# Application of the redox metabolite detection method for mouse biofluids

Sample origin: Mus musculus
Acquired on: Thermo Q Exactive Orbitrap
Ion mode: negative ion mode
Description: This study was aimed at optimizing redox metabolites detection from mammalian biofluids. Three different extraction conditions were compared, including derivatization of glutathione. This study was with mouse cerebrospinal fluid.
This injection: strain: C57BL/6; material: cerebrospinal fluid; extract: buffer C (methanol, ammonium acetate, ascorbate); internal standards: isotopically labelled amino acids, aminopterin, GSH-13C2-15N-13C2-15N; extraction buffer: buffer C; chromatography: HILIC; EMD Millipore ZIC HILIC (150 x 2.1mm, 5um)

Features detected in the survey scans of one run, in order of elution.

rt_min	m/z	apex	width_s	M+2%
15.62	122.968	1.4e5	21	-
15.62	194.940	3.1e4	194	-
15.62	148.962	2.9e4	133	-
15.62	90.028	2.1e4	9	-
15.65	153.092	2.7e4	51	-
15.65	111.045	2.4e4	42	-
15.65	233.191	2.4e4	8	-
15.65	134.047	2.2e4	11	-
15.67	284.268	2.6e4	15	-
15.67	128.997	2.2e4	12	-
15.70	154.960	7.5e4	75	-
15.70	213.143	2.6e4	56	-
15.70	166.051	2.2e4	51	-
15.72	204.913	7.4e4	314	-
15.72	134.047	2.1e4	6	-
15.75	351.057	8.7e4	2	-
15.75	332.063	6.8e4	5	-
15.75	237.124	6.3e4	86	-
15.75	297.153	3.0e4	6	-
15.75	294.179	2.6e4	9	-
15.75	153.031	2.3e4	44	-
15.77	201.113	2.2e4	59	-
15.77	123.902	1.9e4	26	-
15.77	207.139	1.9e4	148	-
15.80	306.898	2.5e4	10	-
15.82	165.997	2.1e4	68	-
15.82	141.056	2.0e4	68	-
15.82	158.976	2.0e4	18	-
15.85	99.009	1.4e5	60	-
15.85	188.020	2.2e4	14	-
15.85	139.015	2.1e4	6	-
15.87	96.977	6.5e4	6	-
15.87	128.997	2.0e4	8	-
15.92	180.958	8.4e4	408	-
15.92	169.087	3.1e4	6	-
15.92	190.919	2.1e4	17	-
15.95	116.960	4.4e4	357	-
15.95	144.030	2.1e4	29	-
15.97	394.965	1.1e5	5	-
15.97	351.057	6.4e4	5	-
15.97	332.063	4.0e4	5	-
15.97	134.047	2.7e4	11	-
16.05	169.087	3.7e4	6	-
16.07	96.977	5.9e4	6	-
16.10	332.062	5.6e4	3	-
16.10	134.047	2.6e4	8	-
16.10	128.997	2.1e4	21	-
16.10	163.025	2.0e4	18	-
16.12	111.045	2.8e4	15	-
16.12	116.929	1.9e4	18	-
16.15	135.945	2.3e4	44	-
16.17	145.123	3.9e4	81	-
16.17	169.087	3.5e4	27	-
16.17	105.056	2.5e4	66	-
16.17	211.134	2.4e4	41	-
16.17	166.023	2.2e4	41	-
16.17	97.030	2.1e4	17	-
16.20	244.906	5.3e4	15	-
16.20	256.890	3.3e4	48	-
16.20	312.914	3.0e4	5	-
16.20	134.047	2.5e4	6	-
16.22	394.965	7.7e4	5	-
16.22	93.019	3.8e4	60	-
16.22	145.087	2.7e4	23	-
16.22	142.981	2.5e4	57	-
16.22	125.097	2.3e4	29	-
16.25	351.057	1.5e5	3	-
16.25	234.945	2.5e4	9	-
16.25	221.182	2.4e4	5	-
16.25	149.061	2.3e4	35	-
16.25	234.933	1.9e4	15	-
16.25	123.902	1.9e4	12	-
16.28	194.940	2.8e4	59	-
16.28	188.955	2.2e4	8	-
16.30	306.897	2.3e4	15	-
16.33	122.968	1.4e5	130	-
16.33	74.994	5.1e4	434	-
16.33	198.990	2.8e4	21	-
16.33	134.973	2.2e4	36	-
16.33	269.212	2.1e4	6	-
16.35	105.019	1.4e5	44	-
16.35	96.977	6.1e4	6	-
16.35	294.135	2.1e4	3	-
16.38	145.014	1.1e5	71	-
16.38	394.966	9.6e4	6	12
16.38	332.062	6.7e4	6	-
16.38	92.025	3.1e4	250	-
16.38	278.999	3.0e4	3	-
16.38	163.025	3.0e4	6	-
16.38	88.988	2.8e4	14	-
16.38	153.031	2.5e4	26	-
16.38	151.051	2.5e4	15	-
16.38	294.180	2.4e4	3	-
16.40	169.098	2.1e4	27	-
16.43	145.087	2.8e4	65	-
16.43	163.113	2.3e4	26	-
16.45	154.960	9.6e4	50	-
16.45	238.889	2.8e4	5	-
16.48	151.077	2.6e4	35	-
16.48	306.985	2.3e4	3	-
